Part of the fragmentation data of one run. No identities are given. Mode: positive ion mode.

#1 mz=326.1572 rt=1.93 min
[70.0326,0.082]|[86.0661,0.133]|[110.0445,0.055]|[129.0754,0.135]
[130.0239,0.067]|[146.0359,0.067]|[155.0928,0.079]|[164.0501,0.094]
[228.0732,0.049]|[239.1222,0.313]|[270.1757,0.051]|[296.1429,0.432]
[326.1567,1.000]

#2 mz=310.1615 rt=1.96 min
[70.0308,0.037]|[84.0139,0.062]|[84.0509,0.088]|[86.0660,0.097]
[110.0442,0.056]|[120.0530,0.245]|[129.0767,0.137]|[144.0425,0.057]
[205.8654,0.044]|[253.0633,0.032]|[310.1617,1.000]

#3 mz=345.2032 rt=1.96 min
[72.0497,0.039]|[83.0311,0.068]|[84.0133,0.076]|[86.0659,1.000]
[87.0705,0.049]|[104.0426,0.131]|[129.0409,0.047]|[129.0756,0.126]
[131.0920,0.207]|[154.0743,0.040]|[155.0588,0.131]|[166.0637,0.117]
[169.1121,0.049]|[196.1216,0.054]|[199.1618,0.136]|[208.0764,0.058]
[214.1004,0.388]|[215.0851,0.279]|[215.1191,0.073]|[216.0850,0.043]
[232.1101,0.046]|[233.1337,0.064]

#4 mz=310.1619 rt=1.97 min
[70.0318,0.032]|[84.0508,0.052]|[86.0642,0.028]|[100.9629,0.023]
[103.0251,0.022]|[105.0416,0.019]|[110.0453,0.067]|[112.0605,0.030]
[120.0553,0.153]|[129.0755,0.043]|[130.9731,0.020]|[136.0359,0.025]
[197.0825,0.026]|[251.1033,0.018]|[310.1607,1.000]

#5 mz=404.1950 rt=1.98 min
[70.0342,0.133]|[84.0133,0.333]|[86.0654,1.000]|[102.0248,0.269]
[116.0441,0.144]|[120.0546,0.102]|[129.0773,0.131]|[144.0412,0.961]
[157.0766,0.081]|[162.0535,0.570]|[163.0569,0.140]|[173.1077,0.122]
[183.0900,0.093]|[187.0861,0.103]|[199.1622,0.082]|[215.1203,0.584]
[216.1260,0.193]|[225.1550,0.097]|[243.1183,0.095]|[255.0842,0.412]
[273.0950,0.472]|[288.1893,0.158]

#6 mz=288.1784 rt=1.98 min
[69.0372,0.030]|[70.0326,0.020]|[84.0503,0.055]|[86.0658,1.000]
[87.0667,0.073]|[91.0200,0.032]|[104.0049,0.024]|[104.0423,0.069]
[111.0621,0.021]|[112.0587,0.042]|[128.0806,0.027]|[129.0767,0.106]
[147.0900,0.020]|[157.1103,0.739]|[158.1141,0.025]|[173.1061,0.067]
[175.0941,0.038]|[185.1069,0.021]|[218.1445,0.028]|[225.0662,0.021]
[227.1042,0.028]|[235.0325,0.033]

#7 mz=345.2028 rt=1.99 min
[72.0500,0.061]|[84.0137,0.091]|[84.0507,0.086]|[86.0664,1.000]
[87.0690,0.056]|[104.0427,0.089]|[116.0430,0.068]|[129.0783,0.060]
[130.0235,0.075]|[131.0931,0.152]|[143.0957,0.103]|[152.0829,0.058]
[155.0593,0.170]|[169.1103,0.092]|[183.0542,0.088]|[196.1237,0.067]
[197.1087,0.125]|[199.1606,0.197]|[208.0780,0.059]|[214.1006,0.469]
[215.0847,0.215]|[215.1202,0.097]

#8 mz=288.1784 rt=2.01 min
[84.0501,0.082]|[86.0662,1.000]|[87.0678,0.052]|[95.0329,0.023]
[104.0424,0.091]|[110.0437,0.026]|[114.0631,0.030]|[129.0759,0.147]
[130.0620,0.056]|[130.9789,0.032]|[136.0549,0.033]|[156.0544,0.027]
[157.1107,0.508]|[158.1146,0.026]|[173.1096,0.039]|[175.0925,0.041]
[184.0896,0.032]|[185.1096,0.032]|[194.0957,0.022]|[209.0702,0.034]
[217.1395,0.043]|[261.1407,0.031]

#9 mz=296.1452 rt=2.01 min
[70.0304,0.073]|[84.0146,0.047]|[84.0508,0.070]|[86.0651,0.125]
[110.0429,0.151]|[112.0592,0.066]|[120.0543,0.143]|[121.0572,0.100]
[130.9737,0.047]|[146.9734,0.053]|[147.0928,0.045]|[158.0747,0.067]
[167.0600,0.059]|[176.0666,0.050]|[181.0602,0.067]|[197.1083,0.055]
[229.1378,0.057]|[231.0950,0.107]|[258.1340,0.045]|[296.1447,1.000]

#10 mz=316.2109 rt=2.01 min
[69.0370,0.058]|[70.0329,0.072]|[84.0142,0.123]|[84.0507,0.236]
[86.0659,1.000]|[87.0741,0.070]|[110.0450,0.061]|[114.0651,0.043]
[116.0446,0.066]|[120.0535,0.064]|[127.0588,0.050]|[129.0782,0.094]
[136.0527,0.071]|[166.9570,0.048]|[167.0631,0.050]|[173.1068,0.200]
[175.0648,0.066]|[183.0904,0.058]|[185.0830,0.048]|[199.1602,0.214]
[203.1191,0.238]|[286.1332,0.045]

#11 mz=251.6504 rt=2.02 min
[84.0136,0.063]|[84.0503,0.375]|[86.0662,0.544]|[103.0243,0.032]
[105.0408,0.057]|[109.0751,0.031]|[110.0419,0.111]|[112.0470,0.035]
[119.0580,0.033]|[129.0763,1.000]|[130.0595,0.051]|[130.0782,0.033]
[156.0181,0.046]|[175.1017,0.094]|[187.1227,0.037]|[195.0568,0.042]
[197.1427,0.037]|[222.1041,0.036]|[225.0847,0.035]|[240.1184,0.153]
[243.1546,0.060]|[250.1330,0.033]

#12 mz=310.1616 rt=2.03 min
[70.0325,0.052]|[86.0674,0.152]|[102.0286,0.035]|[105.0387,0.050]
[110.0432,0.122]|[112.0127,0.073]|[112.0603,0.033]|[119.0227,0.033]
[120.0542,0.069]|[129.0763,0.066]|[136.0491,0.034]|[144.0398,0.032]
[156.9594,0.029]|[157.1129,0.046]|[162.0324,0.043]|[175.0976,0.096]
[197.1138,0.037]|[254.1277,0.037]|[271.1588,0.066]|[310.1609,1.000]

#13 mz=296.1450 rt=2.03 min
[70.0316,0.054]|[84.0483,0.104]|[84.9293,0.056]|[86.0660,0.120]
[88.0104,0.063]|[91.0247,0.068]|[98.0673,0.044]|[103.0238,0.090]
[110.0446,0.091]|[120.0539,0.653]|[121.0569,0.091]|[129.0795,0.124]
[136.0360,0.050]|[148.0354,0.069]|[149.0099,0.044]|[153.0488,0.046]
[167.0943,0.044]|[172.0876,0.050]|[179.9561,0.050]|[181.0784,0.050]
[265.1523,0.044]|[296.1447,1.000]

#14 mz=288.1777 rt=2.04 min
[69.0387,0.044]|[70.0325,0.097]|[84.0159,0.046]|[84.0501,0.167]
[86.0661,1.000]|[87.0718,0.061]|[104.0408,0.116]|[116.0424,0.043]
[120.0548,0.049]|[129.0765,0.250]|[130.0605,0.089]|[130.9793,0.037]
[139.0614,0.040]|[143.0906,0.070]|[147.0894,0.054]|[157.0748,0.048]
[157.1103,0.601]|[173.1067,0.193]|[185.1119,0.049]|[209.0750,0.069]
[245.1240,0.037]|[261.1391,0.083]

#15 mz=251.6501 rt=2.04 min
[70.0319,0.073]|[84.0147,0.048]|[84.0501,0.472]|[85.0557,0.081]
[86.0661,0.282]|[105.0448,0.047]|[110.0432,0.117]|[111.0244,0.050]
[119.0623,0.051]|[120.0549,0.050]|[129.0768,1.000]|[130.0791,0.105]
[132.0775,0.047]|[156.0197,0.061]|[185.0845,0.042]|[187.1286,0.054]
[189.1108,0.043]|[197.1085,0.045]|[198.0337,0.051]|[217.1108,0.054]
[240.1165,0.131]|[243.1571,0.078]

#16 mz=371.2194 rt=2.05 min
[70.0318,0.152]|[84.0142,0.120]|[84.0486,0.197]|[86.0652,0.267]
[116.0433,0.074]|[129.0766,1.000]|[130.0800,0.083]|[143.0940,0.058]
[144.0416,0.350]|[157.1099,0.060]|[161.0690,0.146]|[166.0380,0.049]
[185.1455,0.136]|[187.0881,0.063]|[201.1058,0.117]|[222.1055,0.084]
[223.0900,0.053]|[229.1359,0.048]|[240.1182,0.184]|[258.1300,0.064]
[270.1606,0.048]|[371.2216,0.064]

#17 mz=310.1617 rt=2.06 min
[84.0158,0.059]|[84.0494,0.179]|[92.0278,0.057]|[110.0416,0.077]
[115.0590,0.045]|[120.0531,0.082]|[125.0434,0.070]|[129.0765,0.098]
[132.0606,0.053]|[175.1017,0.045]|[190.0463,0.058]|[202.0616,0.048]
[211.1022,0.068]|[230.0822,0.046]|[310.1612,1.000]

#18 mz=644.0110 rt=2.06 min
[86.0668,0.488]|[175.0961,1.000]|[197.1089,0.305]|[215.1198,0.258]
[225.1047,0.258]|[243.1219,0.648]|[287.1237,0.238]|[296.1433,0.742]
[310.1609,0.737]|[324.1772,0.233]|[326.1578,0.523]|[340.1732,0.598]
[341.1721,0.294]|[346.1510,0.421]|[353.1731,0.255]|[354.1934,0.609]
[360.1392,0.640]|[370.1851,0.402]|[388.1703,0.299]|[455.2112,0.341]
[629.3196,0.418]|[644.0103,0.892]

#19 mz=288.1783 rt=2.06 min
[70.0328,0.053]|[84.0120,0.076]|[84.0493,0.181]|[86.0660,1.000]
[87.0685,0.047]|[100.0461,0.045]|[104.0425,0.385]|[116.0411,0.069]
[120.0540,0.084]|[128.0081,0.047]|[129.0412,0.051]|[129.0751,0.125]
[143.0940,0.072]|[147.0882,0.047]|[157.1099,0.237]|[173.1051,0.055]
[175.0852,0.096]|[185.1071,0.101]|[209.0737,0.093]|[245.1030,0.060]
[253.1503,0.049]|[261.1407,0.041]

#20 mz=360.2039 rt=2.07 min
[81.0147,0.030]|[84.0154,0.130]|[86.0660,0.555]|[102.0264,0.124]
[118.0046,0.029]|[120.0552,0.040]|[128.0822,0.111]|[129.0770,0.111]
[130.0788,0.040]|[143.0923,0.049]|[144.0415,0.301]|[155.0947,0.040]
[158.1010,0.029]|[162.0529,0.182]|[173.1067,1.000]|[174.1104,0.054]
[183.0924,0.068]|[197.0765,0.032]|[199.1608,0.067]|[210.1070,0.036]
[247.1089,0.045]|[325.1935,0.033]

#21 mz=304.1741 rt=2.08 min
[84.0513,0.068]|[86.0661,0.910]|[87.0669,0.050]|[104.0432,0.596]
[105.0457,0.037]|[110.0441,0.109]|[112.0600,0.047]|[115.0609,0.063]
[120.0533,0.038]|[125.0810,0.113]|[128.0816,0.154]|[131.0571,0.174]
[141.0414,0.049]|[143.0940,0.046]|[155.0947,0.043]|[159.0533,0.104]
[170.0972,0.039]|[173.1064,1.000]|[174.1105,0.070]|[183.0968,0.061]
[191.0821,0.389]|[201.0717,0.054]

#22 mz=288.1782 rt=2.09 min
[70.0320,0.044]|[72.0475,0.027]|[84.0490,0.109]|[84.9987,0.027]
[86.0659,1.000]|[87.0704,0.029]|[104.0425,0.339]|[112.0585,0.048]
[115.0562,0.056]|[128.0445,0.052]|[129.0762,0.140]|[130.0602,0.027]
[136.0530,0.030]|[143.0558,0.054]|[143.0935,0.084]|[157.1099,0.240]
[175.0861,0.153]|[183.0297,0.031]|[183.1293,0.033]|[185.1078,0.031]
[191.0681,0.028]|[245.0971,0.070]

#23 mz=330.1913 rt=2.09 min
[70.0323,0.565]|[74.0290,0.109]|[84.0496,0.121]|[86.0660,1.000]
[88.0058,0.131]|[104.0424,0.255]|[124.0120,0.175]|[129.0782,0.096]
[132.0765,0.098]|[141.0791,0.324]|[143.0963,0.095]|[155.0968,0.159]
[156.0789,0.188]|[159.0537,0.144]|[171.0915,0.326]|[183.0934,0.325]
[184.0395,0.154]|[187.1243,0.629]|[199.0892,0.194]|[201.1031,0.750]
[217.0993,0.135]|[219.0779,0.097]

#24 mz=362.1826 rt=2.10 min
[84.0145,0.115]|[84.0492,0.045]|[86.0664,0.511]|[87.0707,0.034]
[102.0271,0.094]|[116.0437,0.051]|[118.0065,0.040]|[120.0544,0.199]
[128.0088,0.033]|[128.0798,0.090]|[129.0773,0.070]|[144.0405,0.335]
[154.0657,0.032]|[159.0552,0.043]|[162.0535,0.362]|[163.0624,0.038]
[173.1069,1.000]|[174.1101,0.133]|[182.1064,0.045]|[205.0469,0.055]
[319.1887,0.034]|[360.1402,0.053]

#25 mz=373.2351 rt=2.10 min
[70.0332,0.057]|[72.0476,0.063]|[84.0137,0.146]|[84.0497,0.041]
[86.0657,0.245]|[116.0440,0.044]|[120.0564,0.038]|[129.0775,0.111]
[143.0940,0.040]|[144.0408,1.000]|[145.0447,0.040]|[157.1123,0.090]
[161.0699,0.456]|[166.0643,0.064]|[167.0228,0.074]|[185.1088,0.038]
[185.1428,0.182]|[212.0477,0.066]|[226.0930,0.060]|[229.1373,0.075]
[238.1026,0.043]|[260.1435,0.078]

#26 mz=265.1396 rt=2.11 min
[70.0309,0.030]|[72.0484,0.615]|[84.0501,0.046]|[86.0681,0.034]
[91.0262,0.022]|[103.0251,0.065]|[110.0430,0.049]|[120.0543,1.000]
[121.0584,0.112]|[129.0762,0.065]|[131.0228,0.041]|[156.0529,0.020]
[166.0638,0.183]|[167.0663,0.033]

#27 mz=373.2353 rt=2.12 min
[70.0319,0.084]|[72.0486,0.148]|[84.0128,0.090]|[86.0657,0.421]
[129.0767,0.262]|[142.0373,0.056]|[144.0412,1.000]|[145.0437,0.073]
[157.1106,0.102]|[159.0885,0.051]|[161.0703,0.619]|[166.0646,0.059]
[184.0480,0.041]|[185.1100,0.044]|[185.1447,0.217]|[186.1495,0.042]
[199.1626,0.045]|[210.1431,0.044]|[228.1512,0.041]|[229.1385,0.088]
[243.1143,0.052]|[260.1476,0.067]

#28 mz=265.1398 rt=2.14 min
[72.0486,0.605]|[73.0521,0.024]|[103.0268,0.030]|[107.0198,0.024]
[120.0540,1.000]|[121.0571,0.093]|[131.0241,0.029]|[149.0359,0.025]
[166.0636,0.187]

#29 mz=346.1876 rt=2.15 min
[84.0139,0.210]|[86.0662,1.000]|[102.0268,0.125]|[104.0429,0.165]
[116.0440,0.138]|[120.0537,0.114]|[129.0770,0.080]|[131.0926,0.153]
[141.0771,0.100]|[144.0404,0.427]|[155.0583,0.071]|[155.0942,0.144]
[157.1102,0.526]|[162.0544,0.295]|[183.0920,0.123]|[197.1089,0.109]
[200.1197,0.174]|[208.0799,0.073]|[214.1006,0.231]|[215.0846,0.168]
[215.1228,0.149]|[225.1049,0.069]

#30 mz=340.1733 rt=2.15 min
[70.0344,0.038]|[86.0662,0.137]|[88.0085,0.040]|[110.0439,0.057]
[111.0506,0.042]|[120.0538,0.389]|[121.0569,0.082]|[129.0759,0.209]
[136.0513,0.051]|[158.0703,0.040]|[177.0822,0.048]|[185.0869,0.052]
[191.0956,0.042]|[194.0609,0.046]|[209.0458,0.052]|[209.0676,0.040]
[239.1209,0.229]|[249.1080,0.047]|[296.1452,0.557]|[297.1407,0.052]
[322.1668,0.067]|[340.1729,1.000]

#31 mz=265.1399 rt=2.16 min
[72.0485,0.660]|[84.9982,0.039]|[103.0259,0.056]|[107.0216,0.029]
[120.0540,1.000]|[121.0572,0.084]|[131.0237,0.039]|[149.0363,0.028]
[166.0636,0.222]

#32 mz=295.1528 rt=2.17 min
[91.0243,0.162]|[119.0228,0.168]|[136.0506,1.000]|[137.0541,0.073]

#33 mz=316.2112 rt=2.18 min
[69.0373,0.022]|[72.0497,0.087]|[74.0282,0.049]|[84.0494,0.025]
[86.0662,1.000]|[87.0685,0.043]|[104.0413,0.038]|[120.0533,0.042]
[128.0835,0.029]|[129.0424,0.022]|[142.0973,0.034]|[171.1280,0.050]
[173.1066,0.166]|[183.0886,0.022]|[187.1222,0.064]|[199.1610,0.291]
[203.1204,0.063]|[205.0996,0.037]|[227.1558,0.025]

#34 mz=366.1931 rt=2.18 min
[70.0332,0.021]|[72.0492,0.051]|[86.0664,0.071]|[120.0541,1.000]
[121.0575,0.092]|[129.0777,0.042]|[136.0506,0.067]|[144.0405,0.054]
[162.0544,0.050]|[177.0870,0.021]|[184.0384,0.032]|[187.0866,0.032]
[201.0689,0.024]|[219.1315,0.143]|[233.1472,0.060]

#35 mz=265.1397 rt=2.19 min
[72.0482,0.540]|[84.0510,0.071]|[84.9978,0.442]|[86.0652,0.037]
[91.0246,0.022]|[103.0256,0.086]|[105.0058,0.157]|[110.0434,0.037]
[120.0544,1.000]|[121.0579,0.116]|[123.0181,0.023]|[129.0756,0.041]
[144.0764,0.040]|[157.0842,0.023]|[166.0636,0.154]|[207.0445,0.048]

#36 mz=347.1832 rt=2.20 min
[84.0134,0.349]|[86.0660,1.000]|[87.0249,0.164]|[102.0261,0.303]
[104.0418,0.288]|[115.0228,0.422]|[116.0442,0.291]|[120.0539,0.655]
[129.0402,0.260]|[141.0778,0.322]|[146.0934,0.521]|[155.0590,0.374]
[155.0956,0.162]|[157.0376,0.638]|[166.0649,0.228]|[174.0655,0.271]
[183.0932,0.213]|[186.1027,0.230]|[197.1083,0.160]|[215.0840,0.548]
[215.1205,0.392]|[243.1193,0.252]

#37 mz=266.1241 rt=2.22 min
[72.0492,0.030]|[84.0501,0.045]|[84.9978,1.000]|[86.0013,0.041]
[86.0658,0.037]|[105.0049,0.292]|[110.0445,0.025]|[120.0540,0.084]
[123.0178,0.032]|[129.0776,0.025]|[144.0773,0.105]|[207.0458,0.108]
[266.1236,0.079]

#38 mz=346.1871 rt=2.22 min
[72.0487,0.087]|[84.0138,0.284]|[86.0660,1.000]|[102.0266,0.214]
[104.0421,0.391]|[115.0240,0.095]|[116.0444,0.097]|[120.0546,0.084]
[129.0780,0.102]|[144.0417,0.182]|[146.0929,0.098]|[155.0589,0.397]
[157.0385,0.080]|[157.1110,0.223]|[162.0542,0.192]|[183.0559,0.200]
[183.0920,0.134]|[186.1036,0.130]|[197.1069,0.089]|[215.0844,0.629]
[215.1207,0.336]|[243.1180,0.081]

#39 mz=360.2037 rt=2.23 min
[72.0474,0.222]|[84.0145,0.075]|[86.0659,1.000]|[102.0263,0.258]
[116.0426,0.052]|[120.0536,0.053]|[129.0412,0.047]|[129.0770,0.194]
[138.0662,0.053]|[144.0410,0.205]|[148.0353,0.285]|[162.0526,0.137]
[169.0765,0.050]|[173.1068,0.551]|[182.1071,0.073]|[183.0927,0.195]
[185.1439,0.633]|[186.1469,0.064]|[187.0863,0.053]|[213.1440,0.061]
[215.1193,0.120]|[247.1119,0.137]

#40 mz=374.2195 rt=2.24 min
[72.0487,0.118]|[84.0141,0.086]|[84.0501,0.312]|[86.0659,1.000]
[87.0691,0.078]|[101.0435,0.101]|[129.0771,0.568]|[130.0794,0.076]
[142.0988,0.165]|[143.0942,0.096]|[144.0412,0.268]|[148.0363,0.142]
[162.0536,0.167]|[169.1114,0.095]|[183.1280,0.179]|[185.0834,0.077]
[185.1441,0.144]|[187.1236,0.723]|[197.0806,0.091]|[197.1088,0.084]
[199.1616,0.235]|[261.1294,0.079]

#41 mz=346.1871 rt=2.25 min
[70.0321,0.073]|[84.0140,0.281]|[84.0489,0.065]|[86.0659,1.000]
[102.0259,0.170]|[104.0423,0.072]|[110.0431,0.076]|[116.0437,0.092]
[129.0776,0.196]|[144.0409,0.567]|[145.0437,0.052]|[155.0592,0.125]
[157.1104,0.633]|[158.1102,0.051]|[162.0532,0.692]|[183.0561,0.049]
[185.1095,0.076]|[197.1118,0.045]|[201.1023,0.045]|[215.0840,0.176]
[215.1203,0.082]|[275.1440,0.044]

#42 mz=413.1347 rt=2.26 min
[72.0486,0.020]|[86.0664,0.062]|[116.0442,0.046]|[119.0073,0.028]
[120.0385,0.046]|[129.0761,0.037]|[136.0369,1.000]|[137.0401,0.080]
[162.0185,0.700]|[163.0181,0.047]|[169.1104,0.026]|[173.0676,0.020]
[185.1420,0.036]|[203.0862,0.020]|[207.1283,0.022]|[281.0841,0.277]
[282.0859,0.021]|[350.1929,0.029]|[411.2128,0.039]

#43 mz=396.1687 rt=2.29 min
[74.0288,0.031]|[88.0091,0.027]|[102.0263,0.074]|[103.0257,0.029]
[120.0542,1.000]|[121.0570,0.106]|[129.0759,0.054]|[144.0410,0.033]
[148.0364,0.362]|[158.0742,0.040]|[159.0688,0.077]|[171.0539,0.027]
[176.0855,0.564]|[177.0895,0.075]|[186.0706,0.105]|[213.0700,0.035]
[221.1101,0.278]|[222.1124,0.035]|[231.0805,0.069]|[249.0937,0.199]
[250.0974,0.029]|[259.0770,0.033]

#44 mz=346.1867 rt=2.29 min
[70.0325,0.082]|[84.0136,0.065]|[84.0509,0.048]|[86.0658,1.000]
[87.0701,0.045]|[102.0269,0.086]|[110.0436,0.125]|[112.0591,0.042]
[116.0440,0.071]|[120.0550,0.054]|[129.0764,0.193]|[130.0262,0.055]
[136.0520,0.040]|[141.0772,0.057]|[144.0402,0.086]|[156.0784,0.044]
[183.0923,0.053]|[199.1606,0.406]|[201.1046,0.099]|[215.1187,0.184]
[227.1579,0.050]|[233.1309,0.079]

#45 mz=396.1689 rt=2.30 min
[70.0328,0.063]|[74.0277,0.055]|[86.0656,0.107]|[102.0262,0.095]
[103.0262,0.046]|[120.0543,1.000]|[121.0574,0.113]|[129.0772,0.153]
[136.0514,0.078]|[144.0416,0.071]|[148.0363,0.267]|[157.1106,0.066]
[161.0693,0.045]|[162.0688,0.042]|[176.0860,0.427]|[177.0880,0.088]
[186.0712,0.072]|[207.0943,0.089]|[221.1109,0.180]|[231.0805,0.046]
[249.0937,0.161]|[253.1504,0.051]

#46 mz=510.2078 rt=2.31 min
[86.0655,0.114]|[91.9871,0.063]|[99.0266,0.319]|[120.0539,0.141]
[129.0759,0.127]|[130.0238,0.431]|[145.0365,1.000]|[169.1127,0.108]
[177.0125,0.362]|[177.9977,0.072]|[181.0412,0.103]|[195.0234,0.100]
[197.1085,0.118]|[199.0516,0.327]|[213.1050,0.122]|[231.0267,0.065]
[256.0786,0.100]|[274.0890,0.115]|[278.1260,0.087]|[282.1304,0.066]
[306.0623,0.080]|[310.1660,0.114]

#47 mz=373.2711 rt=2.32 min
[70.0337,0.151]|[72.0482,0.084]|[84.0144,0.108]|[84.0502,0.517]
[86.0660,0.464]|[88.0083,0.086]|[102.0263,0.086]|[110.0438,0.109]
[116.0435,0.093]|[120.0547,0.115]|[129.0766,1.000]|[143.0946,0.109]
[144.0412,0.127]|[146.0937,0.171]|[147.0508,0.124]|[156.0535,0.094]
[162.0534,0.232]|[183.0899,0.081]|[183.1277,0.268]|[187.1241,0.382]
[199.1615,0.079]|[228.1549,0.110]

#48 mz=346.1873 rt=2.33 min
[72.0482,0.126]|[84.0137,0.225]|[86.0660,1.000]|[102.0263,0.267]
[104.0422,0.401]|[110.0429,0.095]|[127.0605,0.297]|[129.0762,0.146]
[132.0766,0.102]|[141.0772,0.729]|[152.0469,0.136]|[155.0581,0.411]
[156.0791,0.308]|[169.0746,0.375]|[183.0571,0.131]|[186.1032,0.577]
[187.1052,0.078]|[197.1075,0.078]|[201.1040,0.745]|[215.0847,0.597]
[215.1206,0.558]|[243.1172,0.093]

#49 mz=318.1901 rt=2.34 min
[72.0482,0.117]|[84.0499,0.021]|[86.0661,0.412]|[87.0250,0.041]
[102.0625,0.024]|[110.0432,0.025]|[114.0638,0.136]|[120.0544,0.035]
[127.0240,0.027]|[129.0764,0.046]|[141.0769,0.021]|[146.0934,0.028]
[159.0898,1.000]|[160.0928,0.042]|[187.0875,0.031]|[199.1605,0.096]
[203.1197,0.047]

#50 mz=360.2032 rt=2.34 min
[70.0316,0.031]|[72.0487,0.188]|[84.0135,0.164]|[84.0505,0.041]
[86.0657,0.228]|[102.0261,0.322]|[110.0438,0.028]|[120.0540,0.036]
[129.0759,0.085]|[132.0759,0.187]|[138.0660,0.195]|[155.0947,0.073]
[156.0787,0.261]|[157.0787,0.049]|[183.0922,0.995]|[184.0937,0.082]
[185.1431,0.046]|[201.1040,1.000]|[202.1059,0.073]|[211.0886,0.055]
[229.0991,0.029]|[231.1525,0.063]

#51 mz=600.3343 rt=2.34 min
[70.0328,0.328]|[86.0678,0.331]|[120.0534,0.254]|[129.0768,0.250]
[183.1280,1.000]|[187.0878,0.262]|[201.1048,0.558]|[211.1245,0.539]
[213.0715,0.239]|[229.0988,0.271]|[230.0968,0.458]|[231.0786,0.586]
[240.1171,0.287]|[245.0964,0.281]|[245.1701,0.276]|[248.1072,0.496]
[312.1404,0.476]|[339.1940,0.663]|[353.1682,0.655]|[354.1724,0.270]
[458.2551,0.814]|[459.2592,0.308]

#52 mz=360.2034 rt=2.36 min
[70.0320,0.044]|[72.0486,0.284]|[84.0134,0.190]|[86.0661,0.333]
[102.0266,0.281]|[110.0422,0.042]|[120.0548,0.043]|[129.0762,0.110]
[132.0763,0.186]|[138.0664,0.232]|[148.0371,0.040]|[155.0943,0.083]
[156.0782,0.277]|[157.0754,0.080]|[183.0919,1.000]|[184.0953,0.080]
[185.1448,0.063]|[201.1037,0.930]|[202.1073,0.066]|[211.0886,0.049]
[231.1521,0.065]|[245.0967,0.051]

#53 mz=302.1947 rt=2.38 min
[70.0320,0.030]|[72.0483,0.584]|[73.0511,0.021]|[84.0499,0.053]
[86.0658,0.129]|[100.0461,0.024]|[110.0430,0.031]|[120.0545,0.035]
[129.0768,0.071]|[132.0770,0.063]|[143.0936,1.000]|[144.0964,0.068]
[171.0903,0.087]|[231.1537,0.056]

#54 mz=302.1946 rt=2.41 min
[70.0333,0.117]|[72.0487,0.530]|[84.0145,0.050]|[84.0504,0.157]
[86.0662,1.000]|[87.0697,0.058]|[110.0430,0.124]|[112.0592,0.065]
[118.0596,0.137]|[120.0548,0.165]|[129.0771,0.272]|[132.0762,0.080]
[136.0505,0.053]|[143.0938,0.744]|[156.0527,0.048]|[157.1099,0.251]
[171.0898,0.058]|[172.0883,0.047]|[175.0987,0.070]|[185.0827,0.046]
[189.1043,0.208]|[231.1536,0.055]

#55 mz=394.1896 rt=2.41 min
[70.0329,0.067]|[86.0661,0.232]|[102.0267,0.024]|[103.0256,0.024]
[110.0439,0.037]|[116.0435,0.021]|[120.0541,1.000]|[121.0577,0.103]
[129.0769,0.072]|[133.0347,0.038]|[136.0504,0.039]|[166.0640,0.034]
[187.1224,0.024]|[199.0869,0.076]|[227.0866,0.023]|[231.0970,0.046]
[233.1474,0.194]|[234.1506,0.026]|[245.0977,0.021]|[249.1080,0.022]
[277.1026,0.028]|[281.1014,0.073]

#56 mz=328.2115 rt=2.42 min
[70.0328,0.204]|[84.0498,0.217]|[86.0663,1.000]|[87.0249,0.135]
[96.0154,0.125]|[97.9942,0.113]|[110.0437,0.146]|[113.0437,0.256]
[116.0439,0.649]|[120.0539,0.169]|[124.0128,0.353]|[129.0766,0.291]
[141.0413,0.521]|[146.0932,0.467]|[158.0694,0.496]|[166.0656,0.132]
[169.0381,0.162]|[175.0985,0.129]|[183.1306,0.124]|[185.1439,0.420]
[237.1061,0.167]|[253.1488,0.105]

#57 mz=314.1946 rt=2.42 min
[70.0323,0.445]|[72.0491,0.075]|[84.0147,0.088]|[84.0512,0.184]
[86.0664,0.383]|[105.0431,0.086]|[110.0447,0.347]|[112.0620,0.103]
[115.0600,0.066]|[120.0543,0.230]|[128.0086,0.076]|[129.0770,0.489]
[130.0750,0.079]|[141.0801,0.064]|[146.0943,0.064]|[156.0524,0.185]
[175.0966,0.108]|[183.0929,0.135]|[201.1040,1.000]|[202.1065,0.088]
[225.1529,0.073]|[253.1498,0.068]

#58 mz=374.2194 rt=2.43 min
[70.0325,0.056]|[72.0484,0.182]|[84.0144,0.091]|[84.0493,0.075]
[86.0660,0.966]|[87.0691,0.075]|[102.0267,0.133]|[120.0541,0.049]
[129.0764,0.214]|[144.0416,0.551]|[145.0448,0.050]|[147.0529,0.083]
[155.0945,0.077]|[162.0537,1.000]|[163.0574,0.061]|[183.0924,0.070]
[185.0349,0.101]|[185.1442,0.557]|[186.1475,0.059]|[213.1402,0.068]
[219.0961,0.048]|[261.1284,0.210]

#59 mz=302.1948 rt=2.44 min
[70.0322,0.107]|[72.0479,0.139]|[84.0137,0.050]|[84.0502,0.168]
[86.0660,1.000]|[87.0700,0.051]|[110.0429,0.053]|[112.0581,0.053]
[113.0436,0.061]|[118.0597,0.114]|[120.0549,0.100]|[129.0770,0.264]
[130.0793,0.055]|[131.0560,0.294]|[132.0775,0.113]|[140.0578,0.054]
[143.0939,0.140]|[146.0938,0.402]|[157.1110,0.176]|[159.0542,0.053]
[185.0797,0.051]|[189.1049,0.134]

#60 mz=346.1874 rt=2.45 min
[72.0489,0.134]|[86.0662,0.113]|[88.0090,0.033]|[127.0608,0.174]
[128.0449,0.035]|[129.0764,0.031]|[132.0763,0.049]|[141.0779,0.106]
[142.0618,0.366]|[143.0654,0.038]|[152.0473,0.044]|[166.0646,0.106]
[169.0755,0.149]|[170.0596,0.054]|[183.0928,0.036]|[187.0874,1.000]
[188.0901,0.070]|[200.1194,0.039]|[212.0735,0.131]|[215.0842,0.036]
[229.1013,0.063]|[246.1279,0.041]

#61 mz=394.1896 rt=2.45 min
[70.0324,0.184]|[84.0134,0.076]|[84.0499,0.098]|[86.0657,0.366]
[110.0431,0.211]|[116.0440,0.104]|[120.0545,1.000]|[121.0568,0.067]
[129.0765,0.186]|[136.0516,0.123]|[156.0536,0.094]|[166.0382,0.064]
[166.0625,0.071]|[176.0852,0.080]|[183.1300,0.066]|[185.0751,0.065]
[195.0920,0.065]|[213.1064,0.091]|[221.1105,0.196]|[233.1470,0.079]
[249.1095,0.089]|[254.1444,0.075]

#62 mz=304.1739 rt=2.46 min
[70.0322,0.050]|[72.0484,0.090]|[74.0281,0.115]|[84.0506,0.050]
[86.0302,0.117]|[86.0660,0.788]|[87.0253,0.067]|[96.0152,0.110]
[110.0434,0.081]|[113.0436,0.153]|[120.0541,0.040]|[129.0756,0.074]
[131.0559,0.780]|[132.0752,0.064]|[141.0408,0.042]|[143.0929,0.041]
[146.0935,1.000]|[147.0969,0.066]|[157.1109,0.085]|[159.0541,0.073]
[169.1117,0.040]|[217.1360,0.076]

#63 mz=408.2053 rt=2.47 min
[70.0328,0.041]|[84.0502,0.121]|[86.0660,0.369]|[110.0436,0.038]
[120.0542,1.000]|[121.0569,0.103]|[129.0771,0.356]|[148.0364,0.097]
[169.0763,0.040]|[169.1127,0.047]|[170.0701,0.055]|[181.0389,0.115]
[182.0475,0.047]|[197.1094,0.074]|[197.1443,0.066]|[233.1475,0.233]
[249.1075,0.056]|[261.1357,0.039]|[267.1199,0.044]|[295.1167,0.048]
[309.1333,0.087]|[326.1626,0.043]

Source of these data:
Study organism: Several mushrooms species
Instrument: impact HD
Extract: methanol
Setting: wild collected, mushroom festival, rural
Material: mushroom fruiting body tissue
Title: Mount Pisgah Mushrooms 2019 Samples
Tags: Mushrooms, Mount Pisgah
Repository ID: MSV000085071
